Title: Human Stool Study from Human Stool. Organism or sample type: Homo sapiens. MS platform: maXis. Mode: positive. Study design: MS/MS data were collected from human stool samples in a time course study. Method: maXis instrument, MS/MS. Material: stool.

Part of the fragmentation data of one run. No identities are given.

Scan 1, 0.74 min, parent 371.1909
strong (>30%): 353.1800 371.1903
medium (5-30%): 120.0783 129.1019 146.0931 166.0948 180.0985 222.1236 250.1172 253.1245 268.1273 271.1439 354.1802 369.1653
weak (<5%): 133.0676 182.0779 235.1135 238.1098

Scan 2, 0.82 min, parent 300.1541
strong (>30%): 185.0815 186.0892 221.0578
medium (5-30%): 107.0607 108.0683 159.0799 169.0618 170.0712 187.0930 196.1040 204.0308 219.0445 222.0607 223.0537 300.1543
weak (<5%): 146.0663 184.0734 206.0289

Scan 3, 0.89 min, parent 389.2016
strong (>30%): 389.2007
medium (5-30%): 108.0437 132.0986 136.0762 146.0903 155.0800 180.1015 182.1183 204.0982 218.1179 220.0955 225.1703 240.0952 243.1315 283.1315 371.1908 387.1483 387.2689

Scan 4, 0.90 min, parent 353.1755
strong (>30%): 353.1792
medium (5-30%): 101.0590 110.0684 120.0802 130.0825 162.0913 190.0923 204.1072 206.0909 207.1101 212.1019 236.0904 240.1386 253.1260 333.1411 337.1827 338.1575 351.1490

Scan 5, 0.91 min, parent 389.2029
strong (>30%): 389.2005
medium (5-30%): 129.0650 129.1014 136.0754 143.1137 146.0888 194.1159 201.0948 208.0977 211.1171 225.1722 240.0911 243.1336 258.1056 299.1252 324.1474 372.1600 387.1390

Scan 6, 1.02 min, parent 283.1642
strong (>30%): 114.0667 183.1126 283.1629
medium (5-30%): 110.0704 121.0754 130.0637 146.0570 154.0852 156.0991 176.0728 182.0831 188.0726 197.1286 222.1220 238.1159 267.1422 267.1599 281.1439

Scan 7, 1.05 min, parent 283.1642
strong (>30%): 100.0748 114.0649 144.1019 146.0559 156.0986 183.1129 197.1286 283.1635
medium (5-30%): 98.0979 138.0910 140.0783 154.0896 164.0724 179.1143 184.1180 188.0682 189.0624 243.1390

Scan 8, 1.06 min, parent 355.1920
strong (>30%): 353.1817 355.1959
medium (5-30%): 101.0634 120.0793 188.0736 200.0939 207.1086 216.1205 222.1176 240.1216 245.1160 248.1014 248.1404 255.1439 263.0962 269.1566 275.1419 310.1603

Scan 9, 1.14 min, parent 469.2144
strong (>30%): 469.2160
medium (5-30%): 116.0701 126.0581 176.0653 177.1033 196.1043 215.1347 229.1496 233.1358 242.1082 249.1018 273.1196 274.1268 333.1413 351.1463 452.2095 467.2032 467.2096

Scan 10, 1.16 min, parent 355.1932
strong (>30%): 353.1785 355.1967
medium (5-30%): 120.0810 121.0815 122.0718 129.0992 180.1027 185.1269 196.1068 208.1151 209.0893 222.0870 222.1103 227.1332 237.1201 240.1204 337.1794 339.1424

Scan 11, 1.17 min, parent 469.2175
strong (>30%): 469.2118
medium (5-30%): 75.0496 136.0831 146.0590 175.0698 180.0980 188.0687 198.1098 205.0955 216.0659 231.0930 231.1625 249.1186 260.1307 277.0905 348.1741 369.1646 467.2116

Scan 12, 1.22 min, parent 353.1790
strong (>30%): 353.1804
medium (5-30%): 120.0796 127.0399 130.0831 134.0566 136.0755 147.0513 152.0763 161.0778 188.0699 190.0882 192.0954 194.0816 206.1143 209.0175 222.1265 228.0990 253.1279

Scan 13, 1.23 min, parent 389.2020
strong (>30%): 389.2047
medium (5-30%): 101.0583 110.0710 140.1062 143.1151 146.0921 159.0877 164.0790 194.1183 197.1003 197.1232 198.1109 200.1068 231.0954 246.1122 264.1279 268.1260 330.1575

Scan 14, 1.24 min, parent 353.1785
strong (>30%): 353.1817
medium (5-30%): 120.0811 122.0704 129.1012 136.0730 143.1199 166.0845 171.0456 207.1109 222.1228 223.1219 240.1358 253.1263 269.1625 335.1717 337.1896 351.1540 351.1874

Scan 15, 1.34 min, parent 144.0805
strong (>30%): 115.0534 117.0585 144.0790
medium (5-30%): 91.0562 116.0568 118.0594 126.0420 127.0533 128.0466 129.0546 140.0517 142.0635
weak (<5%): 89.0393 89.9092 103.0549 110.0697 114.0400 116.0933

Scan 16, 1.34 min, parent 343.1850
strong (>30%): 343.1856
medium (5-30%): 101.0626 102.0579 110.0730 120.0762 126.0527 134.0966 136.0733 150.0515 150.0906 151.0686 185.0920 186.0898 223.1112 241.1141 243.1320 325.1698 341.1734

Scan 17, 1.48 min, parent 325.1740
strong (>30%): 125.0706 164.1088 210.1123 225.1212 325.1713
medium (5-30%): 112.0749 120.0803 129.1038 131.0727 136.0751 140.0781 156.1062 162.0198 181.0757 191.0770 202.0841 205.0922 211.1141

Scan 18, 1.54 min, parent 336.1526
strong (>30%): 129.1044 136.0789 212.1156 230.1292 246.1217 258.1194 276.1320 291.1746
medium (5-30%): 112.0888 160.0747 172.0811 175.0814 193.1004 208.0947 240.1125 260.1351 301.1262 318.1455

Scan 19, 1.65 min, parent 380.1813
strong (>30%): 120.0797 136.0750 378.1161
medium (5-30%): 110.0652 113.0718 130.0627 140.0728 171.0761 173.1259 189.0826 194.1130 210.0791 242.0790 282.1475 317.1253 332.1082 347.1705 360.1014

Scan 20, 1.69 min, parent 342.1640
strong (>30%): 100.0762 136.0750 155.1195 195.1154 204.1098 214.1088 220.1178 226.1159 228.1047 256.1061
medium (5-30%): 134.0614 152.0696 154.0824 178.0833 190.0822 197.0989 198.0891 199.0068

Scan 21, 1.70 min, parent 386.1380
strong (>30%): 188.0910 198.1110 299.1725 386.1357
medium (5-30%): 100.0826 111.0512 112.0749 130.0772 182.0597 182.0900 191.1209 195.1085 211.1007 234.0527 269.0992 298.1606 366.1509 370.1631

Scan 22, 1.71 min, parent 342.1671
strong (>30%): 101.0615 129.1023 136.0752 154.0859 182.1175 213.0914 214.1059 223.0575 342.1701
medium (5-30%): 108.0823 120.0778 155.0854 196.0944 198.1174 216.1078 240.1361 278.1358 305.1587

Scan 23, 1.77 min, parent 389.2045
strong (>30%): 198.1096 298.1618 299.1701 389.2044
medium (5-30%): 101.0637 125.0689 127.0871 136.0756 152.0683 164.0815 168.0856 212.0561 227.0570 281.1569 300.1790 328.1522 373.1860 387.1545

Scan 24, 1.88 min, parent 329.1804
strong (>30%): 110.0572 210.1121 329.1784
medium (5-30%): 128.0661 129.0984 136.0748 152.0778 187.1433 192.1002 194.0828 204.0693 209.1024 211.1101 251.1521 283.1026 283.1806 293.1539 327.1646

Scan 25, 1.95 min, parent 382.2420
strong (>30%): 110.0707 178.1337 223.1518
medium (5-30%): 111.0771 112.0871 129.0994 155.0749 187.1022 222.0844 234.1093 240.1084 251.1479 268.1129 339.1280 350.1315 367.1418 380.1432 380.1868

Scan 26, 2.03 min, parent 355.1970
strong (>30%): 355.1948
medium (5-30%): 110.0680 112.0761 123.0546 129.1034 136.0798 150.0566 152.1020 154.0857 160.0801 164.1059 222.1198 235.1134 242.1118 255.1434 269.0154 280.0968 290.1406

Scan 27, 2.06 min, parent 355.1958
strong (>30%): 355.1965
medium (5-30%): 123.0414 140.0723 151.0928 166.0973 169.0965 186.0982 188.1210 192.0736 194.0907 196.0962 225.0507 240.1294 262.1182 265.1147 292.1478 319.1561 337.1848

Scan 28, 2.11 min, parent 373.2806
strong (>30%): 129.1026 197.1652 200.1033 242.1864 311.1683 371.1895
medium (5-30%): 101.0574 128.0705 136.0722 138.0926 152.1409 184.0411 201.1304 213.0948 223.1099 239.1458 355.2075 356.1586

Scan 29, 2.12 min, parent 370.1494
strong (>30%): 112.0812 114.0666 129.1039 130.0842 136.0752 166.0993 186.1108 194.0854 200.1015 224.1754 226.1496 242.1148 242.1839 243.1137 283.1441 306.1324 311.1788 342.1546

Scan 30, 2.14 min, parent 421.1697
strong (>30%): 421.1663
medium (5-30%): 114.0628 120.0784 129.0980 137.0786 144.1146 151.0196 151.0403 178.0450 182.0796 195.0790 198.1040 304.1396 321.1576 328.0379 361.1453 403.1444 419.1966

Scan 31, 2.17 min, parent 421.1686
strong (>30%): 120.0805 242.1149 403.1539 421.1662
medium (5-30%): 123.0414 129.1037 136.0760 138.0916 146.0587 151.0333 156.0964 168.0667 177.1033 197.0918 219.1281 238.0568 258.1086 260.1054

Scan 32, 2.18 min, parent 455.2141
strong (>30%): 195.0757 223.0714
medium (5-30%): 116.0736 120.0480 120.0808 129.0999 149.0672 187.1043 224.0663 234.1051 238.1103 245.1113 256.0975 294.1427 322.1388 435.1933 453.2182 455.2171

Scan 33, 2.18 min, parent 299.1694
strong (>30%): 299.1712
medium (5-30%): 110.0677 111.0458 112.0727 116.0674 136.0747 138.0807 139.0439 140.0719 157.1322 164.0786 172.0064 182.0845 182.0916 184.0448 194.1130 226.1126 281.0957

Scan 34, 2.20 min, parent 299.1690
strong (>30%): 110.0712 157.1330 299.1707
medium (5-30%): 136.0731 151.0540 153.0047 162.0932 164.0790 166.0984 171.1169 182.0824 186.0965 199.1131 206.1222 213.1315 281.1538 297.1374 297.1790

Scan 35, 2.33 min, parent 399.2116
strong (>30%): 399.2120
medium (5-30%): 112.0880 136.0754 140.1078 155.0685 157.1059 164.0728 183.1482 205.0993 225.1660 241.1363 270.1856 271.1774 288.2003 299.1638 384.2545 397.1688 397.1989

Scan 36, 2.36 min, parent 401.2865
strong (>30%): 399.2114 401.2846
medium (5-30%): 112.0876 136.0713 140.0806 155.0705 175.1175 183.1502 210.1588 225.1686 226.1153 253.1592 281.1479 288.2024 299.1588 300.1646 384.2607 399.1491

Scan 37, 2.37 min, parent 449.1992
strong (>30%): 449.1969
medium (5-30%): 101.0713 120.0798 152.0706 159.0926 161.0699 170.0856 213.0716 214.0897 214.1116 221.0619 227.1756 241.1243 315.1754 316.1035 324.1430 447.1688 447.2541

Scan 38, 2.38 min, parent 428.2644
strong (>30%): 122.0708
medium (5-30%): 123.0763 138.0915 152.0942 153.0640 182.1202 199.1049 209.1016 217.1203 229.1554 247.1839 286.1578 322.1874 411.2331 412.2134 412.2441 426.2060 428.2626

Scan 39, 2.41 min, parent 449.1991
strong (>30%): 449.2004
medium (5-30%): 127.0310 136.0764 159.0899 163.1275 182.0983 186.0860 187.0955 213.0737 229.1127 245.1848 246.1217 262.1277 269.1234 289.1231 324.1409 351.1652 370.1722

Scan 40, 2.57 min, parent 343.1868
strong (>30%): 343.1857
medium (5-30%): 101.0607 110.0697 120.0453 136.1093 142.0875 156.0757 164.0734 168.0987 180.1008 187.1063 208.0918 210.0802 224.0909 226.1149 242.1975 243.1232 295.1049

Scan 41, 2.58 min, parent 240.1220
strong (>30%): 197.0698 215.0804
medium (5-30%): 94.0670 115.0519 123.0604 125.0383 140.0513 142.0683 150.0870 169.0424 169.0752 170.0592 175.1244 179.0616 180.0635 180.1013 196.0869 197.1091

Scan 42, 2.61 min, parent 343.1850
strong (>30%): 110.0718 156.0759 343.1850
medium (5-30%): 107.0496 129.1012 136.0521 141.1007 176.0563 180.0998 183.0903 183.1102 200.0858 206.1060 215.1039 295.0929 327.1241 341.1674 341.1982

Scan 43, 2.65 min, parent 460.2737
strong (>30%): 110.0726 120.0800 129.1020 136.0732 144.1034 159.0867 159.1127 173.1273 185.1268 185.1683 187.1076 187.1429 201.1236 215.1381 222.0814
medium (5-30%): 130.0799 208.0989 315.1493

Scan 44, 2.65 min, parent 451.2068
strong (>30%): 451.2040
medium (5-30%): 110.0703 136.0723 164.0695 173.0723 190.0871 210.0908 213.0789 236.1212 246.1095 273.1234 274.0765 275.0996 320.1166 334.1369 351.1628 356.1344 449.1875

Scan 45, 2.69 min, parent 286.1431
strong (>30%): 110.0711 129.1004 143.1176 186.0884 286.1394
medium (5-30%): 100.0758 130.0673 153.0687 158.0914 166.0943 168.0830 176.0746 184.0837 185.1315 204.0719 214.1052 243.1057 266.1526

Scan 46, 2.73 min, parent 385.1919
strong (>30%): 110.0706 120.0782 129.1007 143.1149 176.1056 219.1121 222.1138 225.0992 241.1304 295.1409 297.1511 307.1631 324.1434 339.1979 341.2160 367.1839 368.1891 383.1731

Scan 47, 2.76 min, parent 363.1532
strong (>30%): 245.0901 263.1005 363.1527
medium (5-30%): 110.0699 120.0429 129.1024 138.0943 157.1368 163.0461 165.0711 176.1039 187.0821 204.0752 209.1278 230.0544 235.1398 255.0673 347.1589

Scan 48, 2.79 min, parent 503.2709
strong (>30%): 116.0699 129.1023 130.0544 136.0733 157.1319 187.1070 201.1197 211.0966 215.1372 229.1524 244.0932 247.1080 258.1445 272.1239 273.1277 286.1301 500.2728 501.2641

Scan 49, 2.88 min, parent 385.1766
strong (>30%): 136.0746 146.0935 162.0934 174.1305 176.1056 324.1432 385.1765
medium (5-30%): 110.0726 118.0870 140.0697 179.0973 186.1139 210.1179 222.1106 225.0976 235.1141 240.1282 253.1255

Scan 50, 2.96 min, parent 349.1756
strong (>30%): 120.0799 131.0578 231.1113 349.1727
medium (5-30%): 110.0714 129.1013 132.0676 136.0742 152.0660 227.1125 232.1144 233.1316 233.1624 249.1240 251.1343 254.0727 267.1406 333.1803

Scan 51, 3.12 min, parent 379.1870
strong (>30%): 136.0742 279.1329 379.1859
medium (5-30%): 110.0721 120.0803 178.0830 179.0825 200.1261 223.1068 233.1615 261.1231 280.1409 363.1554 377.1729 377.2045
weak (<5%): 146.0609 249.1169 250.1160

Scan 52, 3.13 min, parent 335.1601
strong (>30%): 235.1069 335.1587
medium (5-30%): 120.0794 135.0544 181.0840 199.0930 236.1107
weak (<5%): 101.0582 113.0575 129.1004 130.0688 146.0623 160.1136 161.0969 189.1002 200.1012 237.1178 317.1488

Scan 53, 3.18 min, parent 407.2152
strong (>30%): 289.1533 407.2153
medium (5-30%): 110.0713 120.0826 129.1012 130.0878 136.0746 156.0739 178.0936 235.1062 266.1434 276.1230 277.1178 279.1346 290.1567 305.1091 343.1877 405.1663

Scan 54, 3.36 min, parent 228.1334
strong (>30%): 154.0646 181.0754 199.0859
medium (5-30%): 155.0652 182.0798 200.0880 209.0719
weak (<5%): 115.0606 127.0500 130.0597 145.0657 153.0599 166.0654 179.0541 180.0699 182.1146 192.0784 210.0652

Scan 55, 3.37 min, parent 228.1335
strong (>30%): 154.0646 181.0752 199.0864
medium (5-30%): 155.0665 182.0793 200.0894
weak (<5%): 93.0469 106.0677 110.0728 117.0573 120.0801 126.0554 130.0637 145.0647 164.0744 179.0601 180.0614 209.0690

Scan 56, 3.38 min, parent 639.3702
strong (>30%): 245.1134 342.1644
medium (5-30%): 136.0772 141.1018 146.0839 169.0935 171.1158 180.1058 199.1799 201.1279 215.1417 226.1149 229.1211 235.1035 298.2099 387.1769 413.2026 507.2137

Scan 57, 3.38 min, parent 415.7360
strong (>30%): 112.0896 129.1020 141.0640 155.1187 173.1301 183.1136 183.1477 201.1253 215.1367 230.0797 240.1326 290.1384
medium (5-30%): 130.0859 136.0758 169.1318 172.0712 229.1560 369.2028

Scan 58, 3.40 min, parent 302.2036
strong (>30%): 143.1178
medium (5-30%): 100.0757 112.0762 132.1012 144.1209 184.1341 266.1753
weak (<5%): 101.0605 120.0800 129.1041 149.0953 156.1044 166.1241 171.1103 186.0923 194.0778 238.1804 256.0985

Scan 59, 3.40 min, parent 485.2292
strong (>30%): 180.1016 295.1551 423.2281
medium (5-30%): 120.0801 136.0763 181.1097 182.1176 243.1077 257.1634 290.1769 294.1511 296.1607 298.1447 316.1777 317.1869 350.2028 363.2038 424.2332

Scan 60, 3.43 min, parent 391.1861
strong (>30%): 273.1230 391.1864
medium (5-30%): 129.1017 136.0755 173.0685 245.1287 274.1241 291.1331
weak (<5%): 101.0621 120.0797 128.1071 159.0907 166.0867 216.0909 229.1565 240.1246 292.1378 389.1870
